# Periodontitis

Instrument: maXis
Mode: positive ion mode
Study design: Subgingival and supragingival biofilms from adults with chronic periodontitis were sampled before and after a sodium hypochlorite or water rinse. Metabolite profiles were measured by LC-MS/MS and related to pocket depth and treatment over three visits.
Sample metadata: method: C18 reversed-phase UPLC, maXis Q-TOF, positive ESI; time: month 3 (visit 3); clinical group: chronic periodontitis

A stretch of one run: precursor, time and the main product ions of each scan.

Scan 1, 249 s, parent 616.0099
133.086 <826>
144.072 <425>
177.111 <535>
199.130 <668>
210.114 <583>
243.138 <413>
254.141 <601>
364.721 <407>
484.946 <413>
496.599 <474>
552.973 <419>
559.831 <425>
598.737 <601>
600.293 <443>
613.337 <759>
614.004 <1804>
614.341 <1737>
616.008 <9999>

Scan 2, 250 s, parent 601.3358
120.083 <926>
133.086 <1272>
144.084 <857>
188.109 <1424>
251.815 <1037>
254.153 <954>
287.172 <1051>
301.843 <954>
497.454 <913>
524.829 <1079>
528.759 <885>
562.611 <968>
585.769 <857>
599.276 <1272>
599.325 <3471>
599.546 <913>
599.659 <2434>
601.331 <9999>

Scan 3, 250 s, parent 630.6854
124.080 <372>
133.086 <734>
175.051 <399>
178.133 <339>
221.138 <542>
232.129 <1171>
243.148 <405>
254.141 <339>
331.858 <388>
489.322 <367>
516.330 <394>
599.338 <350>
608.315 <356>
617.349 <356>
628.615 <509>
628.672 <914>
629.021 <1620>
630.683 <9999>

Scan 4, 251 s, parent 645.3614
133.085 <701>
177.106 <501>
210.117 <901>
286.138 <478>
287.167 <493>
410.505 <454>
450.405 <509>
481.267 <655>
525.020 <501>
537.197 <470>
549.444 <485>
557.373 <509>
613.328 <616>
638.016 <516>
643.354 <1657>
643.417 <539>
643.692 <1764>
645.361 <9999>

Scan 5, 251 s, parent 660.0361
124.084 <681>
133.086 <1271>
144.076 <626>
166.086 <595>
177.114 <669>
254.156 <687>
276.161 <534>
345.871 <430>
361.216 <430>
397.884 <473>
596.722 <473>
604.280 <436>
616.326 <405>
655.269 <424>
657.352 <497>
658.041 <865>
658.362 <1209>
660.033 <9999>

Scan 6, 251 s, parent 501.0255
133.087 <1841>
144.075 <1472>
146.095 <1559>
163.025 <1276>
166.089 <2232>
174.072 <1435>
177.113 <1816>
210.114 <2270>
221.136 <2135>
232.130 <1263>
233.068 <1411>
254.147 <1387>
277.103 <2025>
488.252 <1300>
498.273 <1300>
499.267 <5078>
499.516 <3520>
501.027 <9999>

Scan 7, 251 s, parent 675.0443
133.087 <450>
177.112 <486>
210.120 <376>
254.145 <434>
301.847 <633>
329.833 <355>
562.779 <460>
563.309 <355>
570.849 <350>
571.913 <376>
613.555 <345>
634.068 <371>
636.343 <533>
672.704 <612>
673.049 <695>
673.238 <361>
673.370 <1270>
675.043 <9999>

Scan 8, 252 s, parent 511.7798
124.081 <1402>
137.064 <965>
144.078 <858>
155.100 <1774>
166.093 <1542>
174.074 <866>
177.114 <2961>
188.104 <2944>
233.069 <866>
254.143 <1345>
262.126 <949>
277.100 <891>
337.164 <833>
492.834 <990>
504.754 <1023>
509.298 <817>
510.277 <3161>
511.779 <9999>

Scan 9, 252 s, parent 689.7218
166.092 <635>
177.114 <819>
210.120 <527>
345.875 <425>
404.912 <476>
437.233 <463>
497.171 <400>
531.726 <444>
555.820 <444>
563.975 <407>
589.273 <419>
619.725 <425>
653.697 <413>
664.684 <400>
687.371 <1225>
687.710 <768>
688.047 <667>
689.719 <9999>

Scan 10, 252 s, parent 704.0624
122.063 <418>
133.089 <467>
144.074 <791>
177.110 <648>
188.108 <405>
199.125 <418>
233.066 <424>
254.145 <623>
371.715 <480>
518.307 <524>
527.173 <405>
534.154 <455>
567.297 <592>
594.406 <430>
701.401 <418>
702.053 <517>
702.392 <698>
704.060 <9999>

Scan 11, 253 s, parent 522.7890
117.088 <1087>
133.085 <3396>
146.093 <2754>
155.101 <1108>
166.093 <2278>
177.112 <2121>
188.103 <2453>
199.128 <1149>
221.139 <1708>
232.131 <1666>
254.141 <1656>
265.148 <1211>
309.165 <1366>
393.216 <1170>
514.521 <1160>
520.025 <1139>
521.281 <3984>
522.787 <9999>

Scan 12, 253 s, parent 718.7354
102.067 <326>
133.089 <609>
177.108 <410>
210.119 <315>
276.156 <347>
426.308 <373>
489.313 <299>
545.293 <357>
618.931 <320>
631.421 <326>
656.333 <347>
671.026 <368>
675.030 <551>
675.732 <609>
703.040 <299>
712.730 <263>
716.724 <782>
718.732 <9999>

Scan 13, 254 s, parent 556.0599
124.082 <938>
133.088 <1786>
144.077 <1577>
146.094 <994>
155.101 <1257>
166.092 <1306>
177.111 <1417>
188.105 <1091>
189.041 <938>
199.126 <952>
210.115 <1098>
221.137 <1703>
544.033 <876>
549.038 <1584>
553.064 <882>
554.304 <4365>
554.554 <4731>
556.057 <9999>

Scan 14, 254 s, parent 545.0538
133.088 <2849>
144.076 <1933>
146.094 <1586>
166.088 <2143>
177.113 <2553>
199.127 <1883>
210.116 <1672>
221.137 <2466>
232.130 <1438>
265.165 <1759>
301.836 <1400>
428.850 <1091>
437.237 <1128>
525.289 <1128>
537.797 <1982>
543.293 <2727>
543.543 <5825>
545.047 <9999>

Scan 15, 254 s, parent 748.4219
177.116 <493>
298.170 <367>
309.191 <722>
320.193 <367>
350.197 <409>
353.218 <385>
447.220 <343>
590.960 <427>
679.678 <349>
712.484 <409>
716.023 <373>
733.945 <439>
742.065 <355>
745.398 <481>
746.076 <812>
746.746 <493>
746.793 <529>
748.421 <9999>

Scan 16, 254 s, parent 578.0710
133.085 <2165>
144.076 <1336>
166.091 <1410>
177.114 <1292>
188.104 <784>
210.115 <693>
232.125 <1257>
262.128 <643>
265.167 <1495>
276.151 <789>
279.823 <739>
544.794 <643>
570.806 <699>
571.054 <970>
575.059 <835>
576.312 <4527>
576.566 <3569>
578.071 <9999>

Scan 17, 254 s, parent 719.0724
133.088 <708>
177.112 <856>
201.126 <685>
209.120 <731>
458.098 <673>
529.042 <913>
563.801 <696>
611.090 <731>
615.645 <685>
641.198 <708>
644.730 <788>
675.040 <1039>
682.221 <753>
716.745 <1393>
716.870 <879>
717.060 <981>
717.386 <685>
719.068 <9999>

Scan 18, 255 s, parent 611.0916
133.088 <949>
144.075 <598>
177.114 <1145>
221.139 <1021>
232.134 <618>
243.151 <622>
254.145 <602>
265.161 <582>
276.159 <503>
320.175 <610>
373.193 <487>
380.705 <467>
481.261 <471>
603.829 <870>
608.094 <463>
609.334 <2413>
609.590 <2820>
611.091 <9999>

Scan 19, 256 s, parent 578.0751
133.087 <2098>
139.054 <1097>
166.088 <1549>
168.106 <1059>
177.114 <2031>
188.103 <3425>
210.115 <1011>
221.140 <2751>
232.131 <1848>
264.144 <1011>
298.170 <962>
397.242 <1001>
565.824 <1136>
566.033 <1001>
575.303 <1059>
576.314 <1809>
576.569 <2118>
578.068 <9999>

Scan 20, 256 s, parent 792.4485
221.145 <517>
247.151 <762>
260.075 <463>
276.159 <563>
342.194 <526>
474.282 <617>
522.313 <644>
606.346 <554>
630.212 <427>
634.259 <517>
699.297 <535>
721.025 <554>
782.384 <517>
786.133 <572>
788.698 <417>
790.091 <472>
790.786 <554>
792.444 <9999>

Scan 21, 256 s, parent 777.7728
124.083 <611>
148.067 <697>
155.098 <734>
168.105 <1186>
385.186 <758>
389.889 <782>
484.347 <782>
521.727 <734>
657.752 <734>
662.017 <721>
664.725 <575>
683.391 <697>
713.308 <880>
750.323 <758>
775.420 <807>
776.117 <734>
777.767 <9999>

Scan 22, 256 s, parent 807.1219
173.136 <537>
254.159 <537>
425.898 <565>
540.961 <584>
574.750 <575>
580.929 <565>
590.250 <603>
627.630 <537>
642.812 <547>
658.747 <575>
671.424 <556>
710.888 <651>
727.882 <632>
804.784 <528>
805.154 <537>
805.363 <594>
805.457 <801>
807.122 <9999>

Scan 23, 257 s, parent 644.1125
124.081 <449>
133.086 <555>
144.078 <263>
166.090 <243>
177.114 <475>
188.104 <297>
210.117 <290>
232.125 <259>
277.095 <332>
287.169 <215>
625.835 <220>
631.824 <263>
632.094 <227>
637.103 <211>
640.857 <216>
642.349 <1006>
642.609 <1387>
644.110 <9999>

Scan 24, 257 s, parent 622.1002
131.076 <958>
133.088 <1886>
166.091 <1147>
177.114 <1922>
188.105 <887>
189.043 <852>
199.128 <1528>
232.130 <1338>
243.155 <1225>
265.162 <1522>
276.149 <838>
287.175 <831>
309.166 <1028>
613.339 <1021>
614.840 <923>
620.340 <1514>
620.598 <2182>
622.094 <9999>

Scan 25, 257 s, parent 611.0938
102.067 <2035>
131.070 <1094>
133.085 <1708>
144.077 <2130>
146.090 <1382>
166.092 <1027>
177.113 <1660>
188.102 <1199>
199.129 <1267>
210.117 <1084>
221.141 <1238>
232.132 <1305>
233.073 <1113>
298.170 <1046>
585.289 <1180>
609.339 <1573>
609.588 <1861>
611.091 <9999>

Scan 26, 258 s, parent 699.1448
133.088 <651>
144.079 <473>
166.093 <301>
177.112 <623>
210.120 <303>
221.139 <427>
243.150 <403>
254.144 <275>
276.157 <324>
287.171 <363>
386.230 <405>
691.863 <352>
692.109 <299>
692.375 <507>
696.891 <275>
697.386 <994>
697.636 <763>
699.144 <9999>

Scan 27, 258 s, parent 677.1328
124.078 <659>
133.085 <776>
144.076 <961>
166.093 <465>
177.114 <1498>
188.103 <537>
210.122 <1116>
221.140 <1301>
232.130 <814>
243.149 <571>
265.166 <446>
323.850 <477>
353.210 <711>
386.222 <473>
673.868 <537>
675.373 <560>
675.628 <1627>
677.129 <9999>

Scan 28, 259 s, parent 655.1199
133.088 <1484>
155.096 <1185>
177.114 <1692>
188.104 <1864>
189.042 <1059>
221.137 <2474>
232.126 <1012>
233.069 <1416>
251.078 <1001>
265.167 <2082>
339.151 <1081>
375.213 <1185>
593.598 <978>
638.750 <1070>
643.098 <978>
653.361 <1760>
653.610 <1507>
655.112 <9999>

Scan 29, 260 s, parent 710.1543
133.087 <2272>
166.091 <804>
177.112 <2102>
210.118 <1260>
221.139 <881>
243.150 <1368>
265.140 <973>
287.182 <927>
301.835 <781>
309.192 <873>
323.872 <641>
380.986 <626>
426.116 <626>
585.048 <649>
599.334 <657>
611.312 <873>
708.382 <788>
710.148 <9999>

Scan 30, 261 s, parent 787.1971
133.087 <589>
166.090 <745>
168.109 <395>
175.088 <437>
177.113 <1237>
188.105 <718>
221.141 <617>
222.149 <485>
232.130 <485>
243.152 <610>
256.160 <360>
602.707 <395>
776.191 <409>
779.914 <392>
784.669 <385>
785.435 <613>
785.697 <1206>
787.194 <9999>

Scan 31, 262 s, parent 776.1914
102.069 <929>
133.087 <1539>
144.075 <1197>
166.090 <1656>
177.113 <1313>
188.100 <820>
196.090 <853>
219.119 <778>
221.137 <1130>
232.128 <879>
243.149 <1096>
254.142 <837>
309.188 <753>
714.385 <954>
769.413 <762>
774.426 <803>
774.679 <2168>
776.187 <9999>

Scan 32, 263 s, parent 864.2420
102.066 <669>
124.083 <797>
133.088 <717>
166.089 <1173>
177.112 <792>
221.141 <420>
309.186 <476>
331.189 <416>
831.474 <416>
834.952 <436>
852.219 <544>
852.447 <512>
853.225 <408>
861.473 <460>
861.755 <485>
862.484 <1582>
862.730 <881>
864.240 <9999>

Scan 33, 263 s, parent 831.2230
117.096 <751>
133.086 <1199>
144.075 <880>
166.085 <918>
168.107 <880>
177.109 <850>
221.137 <873>
276.165 <698>
309.186 <690>
397.240 <850>
419.234 <895>
612.998 <1017>
820.210 <698>
825.537 <736>
828.217 <880>
829.469 <1070>
829.709 <933>
831.219 <9999>

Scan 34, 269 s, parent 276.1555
180.956 <550>
198.932 <1498>
199.931 <787>
216.942 <3606>
232.926 <764>
234.951 <9999>
235.951 <489>
236.901 <496>
236.950 <1031>
239.958 <596>
252.962 <2719>
254.957 <840>
257.968 <3796>
258.978 <672>
262.250 <458>
265.973 <496>
266.956 <573>
269.915 <466>

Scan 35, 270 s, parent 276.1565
180.948 <2766>
198.930 <2221>
198.957 <1366>
207.034 <1819>
216.944 <2551>
217.947 <741>
225.046 <1144>
231.930 <947>
232.931 <741>
234.953 <9999>
235.951 <2032>
236.949 <1366>
243.060 <1308>
252.967 <1383>
253.040 <1605>
257.970 <2749>
259.972 <864>
271.053 <807>

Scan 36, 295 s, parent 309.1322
129.069 <300>
158.977 <322>
160.973 <1382>
162.975 <515>
215.892 <451>
237.099 <267>
242.912 <351>
248.939 <287>
254.881 <251>
260.923 <312>
261.923 <319>
268.923 <341>
269.918 <335>
277.035 <271>
278.037 <283>
294.918 <280>
299.908 <274>
309.132 <9999>

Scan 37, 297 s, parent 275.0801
134.947 <946>
152.954 <1025>
162.936 <1014>
180.951 <1554>
194.909 <1014>
198.932 <3762>
216.943 <5292>
217.943 <1239>
230.931 <980>
232.923 <1554>
234.952 <9999>
235.952 <2218>
236.954 <1058>
239.937 <1070>
248.943 <1418>
252.964 <3254>
257.968 <2927>
258.972 <1047>

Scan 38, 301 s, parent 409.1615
94.900 <848>
224.913 <1357>
255.060 <769>
274.905 <735>
275.901 <826>
299.890 <916>
300.841 <724>
310.914 <803>
312.941 <837>
314.860 <1368>
316.848 <1437>
319.841 <701>
341.241 <814>
352.877 <1256>
368.886 <701>
370.885 <1131>
374.882 <1244>
409.163 <9999>

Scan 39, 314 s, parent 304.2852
158.978 <723>
189.888 <776>
212.860 <659>
224.889 <691>
243.255 <627>
250.910 <553>
251.086 <659>
256.264 <2507>
262.108 <659>
266.921 <691>
269.923 <999>
270.922 <1180>
272.922 <744>
277.243 <680>
279.897 <563>
281.905 <829>
287.937 <606>
304.285 <9999>

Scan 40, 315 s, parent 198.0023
116.973 <1207>
120.953 <1844>
122.948 <3022>
138.965 <9071>
140.960 <4589>
152.954 <1581>
156.969 <9999>
157.966 <1761>
158.002 <1470>
158.968 <2206>
174.979 <7421>
175.976 <1332>
176.982 <3772>
181.987 <1040>
192.986 <1692>
194.908 <2385>
194.993 <1332>
198.001 <1761>

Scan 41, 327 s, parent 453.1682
268.880 <314>
303.835 <309>
390.748 <303>
391.456 <309>
412.857 <415>
414.509 <303>
414.866 <878>
416.854 <437>
418.938 <314>
431.490 <303>
432.865 <352>
432.984 <325>
436.882 <202>
450.863 <378>
453.168 <9999>

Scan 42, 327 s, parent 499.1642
98.975 <1726>
124.993 <1621>
137.051 <856>
143.002 <1726>
185.013 <1094>
203.036 <1028>
229.060 <1238>
235.058 <1028>
265.166 <856>
277.071 <909>
365.095 <1133>
380.889 <843>
420.849 <870>
437.195 <1212>
439.202 <1449>
453.155 <2147>
471.166 <870>
499.165 <9999>

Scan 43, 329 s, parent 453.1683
125.105 <291>
229.889 <237>
282.285 <270>
375.464 <241>
376.292 <205>
382.854 <212>
391.464 <234>
394.021 <205>
396.847 <270>
396.875 <205>
397.360 <241>
416.819 <205>
416.854 <237>
418.945 <205>
424.831 <205>
433.010 <295>
442.840 <244>
453.168 <9999>

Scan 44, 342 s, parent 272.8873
158.927 <1393>
198.931 <1886>
214.915 <1379>
216.941 <3469>
224.911 <1101>
228.117 <759>
230.933 <1570>
232.932 <2683>
234.952 <9999>
238.238 <772>
241.914 <810>
248.936 <1291>
250.937 <1456>
252.961 <2822>
257.971 <1987>
261.913 <861>
261.936 <861>
269.920 <1063>

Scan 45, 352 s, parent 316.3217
106.088 <1366>
138.967 <229>
180.998 <236>
222.887 <319>
227.085 <259>
231.893 <233>
249.941 <225>
260.891 <334>
262.926 <225>
265.908 <229>
267.920 <293>
269.915 <379>
282.914 <240>
286.895 <236>
294.911 <281>
296.922 <327>
304.908 <240>
316.322 <9999>

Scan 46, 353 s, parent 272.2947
143.128 <673>
169.051 <685>
176.939 <797>
198.932 <741>
202.027 <662>
206.883 <898>
209.932 <685>
214.914 <763>
232.924 <741>
232.945 <831>
234.955 <2614>
250.938 <785>
252.969 <954>
257.977 <976>
258.905 <673>
260.916 <1302>
269.914 <1650>
272.297 <9999>

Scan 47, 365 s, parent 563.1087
144.959 <846>
188.116 <846>
195.767 <832>
310.373 <818>
378.157 <861>
434.823 <931>
452.979 <889>
454.830 <875>
466.813 <832>
473.193 <1734>
482.305 <903>
482.973 <832>
502.778 <818>
516.234 <931>
516.270 <987>
527.803 <1072>
544.304 <875>
563.111 <9999>

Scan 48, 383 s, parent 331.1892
193.946 <898>
226.929 <623>
245.870 <845>
246.917 <623>
276.165 <760>
283.041 <718>
290.895 <961>
294.227 <655>
297.899 <633>
299.905 <1405>
305.904 <866>
306.895 <1056>
308.871 <665>
308.910 <961>
310.923 <739>
311.221 <644>
314.894 <655>
331.190 <9999>

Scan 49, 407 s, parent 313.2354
194.903 <1005>
213.889 <845>
224.914 <1126>
243.869 <871>
245.884 <871>
246.201 <858>
260.912 <1126>
269.928 <1407>
276.908 <1474>
287.944 <871>
290.900 <845>
294.922 <3513>
295.901 <898>
296.911 <871>
298.365 <845>
299.908 <1367>
300.892 <1300>
313.236 <9999>

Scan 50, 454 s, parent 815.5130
184.076 <594>
815.520 <9999>

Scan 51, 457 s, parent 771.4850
144.074 <291>
184.076 <201>
184.109 <278>
596.728 <237>
704.685 <376>
771.485 <9999>

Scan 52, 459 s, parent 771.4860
184.079 <337>
287.144 <141>
331.177 <159>
459.324 <170>
574.785 <248>
586.266 <222>
590.941 <230>
640.813 <148>
685.401 <248>
705.389 <226>
769.118 <222>
771.483 <9999>

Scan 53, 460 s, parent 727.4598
141.054 <152>
184.080 <104>
184.111 <69>
215.098 <165>
230.113 <103>
287.144 <85>
479.257 <76>
579.841 <101>
612.414 <138>
618.732 <101>
621.438 <112>
641.355 <175>
662.750 <96>
680.706 <101>
723.427 <124>
727.460 <9999>

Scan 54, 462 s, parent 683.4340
214.124 <196>
259.113 <128>
550.844 <199>
595.509 <192>
597.320 <402>
598.320 <159>
683.433 <9999>

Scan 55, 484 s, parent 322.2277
131.002 <901>
149.013 <605>
166.931 <249>
167.019 <221>
189.970 <242>
217.128 <438>
223.052 <637>
226.139 <299>
234.894 <249>
245.904 <228>
267.166 <527>
285.173 <765>
286.720 <253>
295.070 <367>
303.187 <1008>
304.189 <531>
308.910 <342>
322.226 <9999>

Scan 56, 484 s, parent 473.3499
112.028 <590>
131.006 <997>
217.132 <1638>
223.052 <1037>
267.161 <1658>
285.177 <875>
303.190 <1495>
322.227 <9999>
322.730 <5463>
323.231 <1413>
359.207 <763>
370.130 <651>
397.852 <661>
410.166 <976>
410.195 <671>
444.533 <722>
470.786 <946>
473.345 <1730>

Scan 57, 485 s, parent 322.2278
95.090 <1011>
131.002 <2805>
216.895 <838>
217.128 <2700>
223.048 <1636>
250.859 <1197>
256.195 <878>
261.914 <891>
267.165 <1329>
280.904 <944>
285.172 <2446>
286.181 <1037>
289.907 <891>
290.899 <1423>
292.680 <1769>
299.899 <1223>
303.182 <2446>
322.229 <9999>

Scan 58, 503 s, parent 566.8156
105.068 <1297>
281.211 <1319>
332.856 <1677>
353.768 <1432>
395.721 <1410>
460.746 <2416>
493.803 <1029>
494.818 <1163>
496.285 <1319>
501.277 <1276>
502.283 <1319>
505.798 <1365>
509.786 <1499>
542.267 <1119>
544.194 <1343>
553.817 <1319>
564.279 <1410>
566.818 <9999>

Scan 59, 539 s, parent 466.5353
163.963 <407>
242.283 <753>
300.902 <407>
303.200 <407>
308.907 <387>
316.845 <590>
348.873 <387>
371.887 <387>
374.807 <400>
383.181 <400>
385.068 <428>
389.904 <407>
395.872 <373>
405.854 <441>
415.512 <434>
428.842 <671>
464.309 <393>
466.533 <9999>

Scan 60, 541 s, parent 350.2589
112.028 <2280>
121.031 <430>
131.003 <776>
131.023 <243>
132.004 <194>
149.015 <415>
223.050 <1033>
224.056 <303>
231.144 <1499>
288.250 <144>
295.194 <516>
296.193 <217>
301.092 <146>
313.207 <873>
314.202 <144>
331.213 <893>
332.215 <480>
350.257 <9999>

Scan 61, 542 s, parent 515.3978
112.028 <2250>
121.036 <230>
131.001 <265>
223.050 <1450>
231.143 <1433>
295.195 <521>
313.206 <493>
331.218 <604>
350.258 <9999>
350.760 <4519>
351.260 <1172>
351.761 <447>
387.241 <520>
515.395 <1294>

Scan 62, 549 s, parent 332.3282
95.084 <664>
109.101 <962>
123.119 <950>
140.155 <425>
179.178 <724>
221.221 <1182>
232.934 <611>
239.240 <6537>
240.242 <1872>
257.250 <903>
263.175 <438>
275.260 <518>
288.359 <478>
313.201 <604>
313.275 <9999>
314.277 <3525>
315.282 <584>
332.331 <810>

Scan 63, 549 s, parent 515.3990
112.029 <929>
131.003 <412>
149.013 <240>
223.049 <1157>
231.144 <1683>
295.194 <707>
313.207 <976>
331.216 <739>
350.260 <9999>
350.761 <4157>
351.261 <1246>
351.760 <257>
352.255 <290>
359.263 <249>
387.242 <1210>
388.245 <392>
405.252 <341>
515.397 <2741>

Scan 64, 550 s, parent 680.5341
231.145 <1208>
350.261 <5746>
350.761 <3037>
351.262 <646>
353.269 <9999>
354.271 <2054>
387.243 <305>
515.399 <4548>
515.900 <3750>
516.401 <1174>
516.901 <309>

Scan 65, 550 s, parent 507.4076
207.073 <2313>
208.077 <1037>
239.239 <1012>
313.203 <663>
313.274 <1608>
333.251 <1165>
342.269 <9999>
342.771 <5170>
343.271 <3596>
343.771 <1454>
371.266 <2729>
372.267 <1174>
373.263 <527>
387.245 <544>
401.689 <544>
468.680 <527>
505.207 <553>
507.405 <1803>

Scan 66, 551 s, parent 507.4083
207.073 <1937>
209.072 <784>
239.234 <918>
313.269 <1382>
314.283 <674>
333.243 <716>
342.271 <9999>
342.770 <6122>
343.273 <2846>
343.766 <1676>
362.783 <775>
371.264 <2863>
372.269 <1205>
373.256 <1559>
374.273 <632>
389.274 <792>
415.238 <657>
507.407 <1306>

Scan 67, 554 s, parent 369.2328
112.028 <1147>
131.002 <1021>
149.011 <652>
223.050 <908>
231.145 <528>
240.149 <224>
295.195 <709>
296.202 <226>
313.206 <1092>
314.205 <340>
331.217 <1269>
350.260 <9999>
350.761 <4589>
351.259 <1391>
352.254 <207>
359.268 <329>
359.763 <253>

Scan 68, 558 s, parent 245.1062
95.086 <702>
109.101 <1137>
112.991 <1817>
131.003 <9999>
149.016 <5185>
167.023 <1360>
185.121 <2497>
194.125 <9286>
195.122 <758>
203.082 <758>
203.130 <9071>
204.132 <1605>
208.131 <747>
212.136 <8983>
213.139 <1137>
214.935 <769>
230.936 <970>
239.237 <1516>

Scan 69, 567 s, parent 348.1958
112.031 <451>
175.022 <458>
176.036 <587>
193.035 <444>
203.145 <574>
203.166 <547>
204.144 <485>
219.175 <3039>
220.179 <567>
229.928 <410>
259.170 <410>
297.099 <690>
313.209 <1079>
317.142 <950>
318.156 <471>
331.214 <655>
335.151 <1892>
348.195 <9999>

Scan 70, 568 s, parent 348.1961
112.029 <498>
133.085 <437>
175.027 <716>
179.029 <483>
203.141 <897>
204.145 <483>
219.176 <5009>
220.182 <686>
236.112 <437>
259.169 <581>
307.267 <596>
317.037 <490>
317.148 <1365>
329.909 <460>
335.157 <2805>
336.153 <596>
337.168 <709>
348.196 <9999>

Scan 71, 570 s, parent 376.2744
131.002 <2500>
149.013 <1009>
181.973 <669>
198.128 <680>
221.921 <669>
223.051 <1138>
258.953 <774>
265.273 <763>
321.215 <998>
322.227 <1538>
330.076 <669>
338.904 <587>
339.219 <3708>
340.225 <892>
344.993 <739>
357.231 <892>
357.771 <727>
376.274 <9999>

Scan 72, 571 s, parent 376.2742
112.029 <1687>
121.033 <1463>
131.003 <1931>
194.129 <1260>
210.146 <1321>
223.048 <1443>
309.201 <1626>
313.202 <1219>
321.208 <1687>
324.696 <1443>
327.173 <1280>
339.220 <4614>
340.163 <1341>
357.268 <5263>
357.379 <1402>
357.770 <1870>
358.278 <1483>
376.275 <9999>

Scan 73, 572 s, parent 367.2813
98.023 <809>
112.029 <879>
130.998 <652>
155.190 <851>
231.139 <1986>
238.148 <1631>
300.886 <1064>
301.884 <1120>
316.089 <823>
333.138 <865>
339.217 <1759>
341.242 <964>
345.234 <624>
346.275 <879>
350.261 <950>
350.752 <865>
364.772 <752>
367.280 <9999>

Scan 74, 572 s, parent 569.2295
156.041 <723>
236.121 <478>
281.151 <723>
369.388 <772>
469.175 <1115>
470.185 <478>
525.205 <1666>
541.687 <698>
567.383 <625>
569.232 <9999>
